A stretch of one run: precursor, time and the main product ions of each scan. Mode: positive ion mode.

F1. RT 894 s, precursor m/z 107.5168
76.999: 136
82.997: 204
86.006: 506
86.993: 247
90.900: 123
92.015: 222
93.021: 167
95.011: 1000
97.951: 74
98.011: 185
98.948: 86

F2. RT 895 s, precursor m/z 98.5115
78.000: 85
86.006: 93
87.004: 1000
95.011: 92
96.009: 966

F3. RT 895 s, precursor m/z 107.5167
86.005: 1000
87.001: 748
88.951: 184
89.945: 252
93.022: 291
95.011: 427
97.951: 350
97.987: 573
98.013: 301
103.983: 272
104.007: 214

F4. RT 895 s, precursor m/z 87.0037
85.005: 128
87.004: 1000

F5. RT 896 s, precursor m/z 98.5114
77.999: 60
86.007: 40
87.004: 1000
90.947: 67
96.009: 958

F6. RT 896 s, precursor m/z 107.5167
74.974: 273
79.020: 414
86.008: 1000
88.929: 252
88.956: 162
90.946: 465
91.017: 263
93.024: 495
95.014: 586
96.010: 626
97.008: 273
97.950: 252
104.011: 313
105.013: 465

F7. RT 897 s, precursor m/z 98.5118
77.999: 84
86.006: 53
87.004: 1000
90.947: 68
96.009: 545
97.010: 33

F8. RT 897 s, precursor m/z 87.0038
77.001: 17
77.998: 69
78.999: 8
82.996: 9
84.960: 146
87.004: 1000

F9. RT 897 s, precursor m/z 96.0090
77.997: 31
86.007: 530
86.950: 38
87.004: 1000
87.044: 42
90.947: 105
96.009: 675

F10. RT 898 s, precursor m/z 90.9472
77.997: 87
81.936: 35
87.004: 1000
88.023: 34
90.947: 211

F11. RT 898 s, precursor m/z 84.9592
78.000: 205
81.937: 57
82.980: 139
82.996: 107
84.958: 1000

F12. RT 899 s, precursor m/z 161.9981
75.954: 76
84.960: 241
89.963: 110
90.947: 147
93.929: 92
97.967: 613
100.934: 160
113.963: 516
115.976: 298
116.970: 97
117.981: 139
118.942: 280
124.979: 86
128.959: 105
131.972: 505
132.966: 115
133.989: 175
134.985: 345
135.949: 110
136.955: 76
137.942: 73
140.010: 68
140.030: 107
141.959: 827
142.959: 86
154.947: 86
158.963: 89
159.968: 1000

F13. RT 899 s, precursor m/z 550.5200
74.932: 114
84.960: 33
115.959: 101
133.970: 172
151.979: 35
246.922: 38
247.937: 71
254.967: 38
266.931: 40
299.928: 55
317.941: 31
360.921: 40
380.239: 34
431.952: 39
453.956: 41
470.982: 36
471.481: 33
497.723: 33
525.999: 98
526.492: 41
526.992: 1000
527.493: 177
527.998: 90
528.501: 88
531.518: 35

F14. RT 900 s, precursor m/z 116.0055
90.948: 1000
91.948: 49
92.945: 39
100.942: 155
108.956: 147
112.956: 51
113.963: 278

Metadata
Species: Mus musculus
Acquired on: maXis
Study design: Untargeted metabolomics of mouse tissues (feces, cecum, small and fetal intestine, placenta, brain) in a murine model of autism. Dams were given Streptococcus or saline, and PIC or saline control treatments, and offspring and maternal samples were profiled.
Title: CalTech murine model autism study
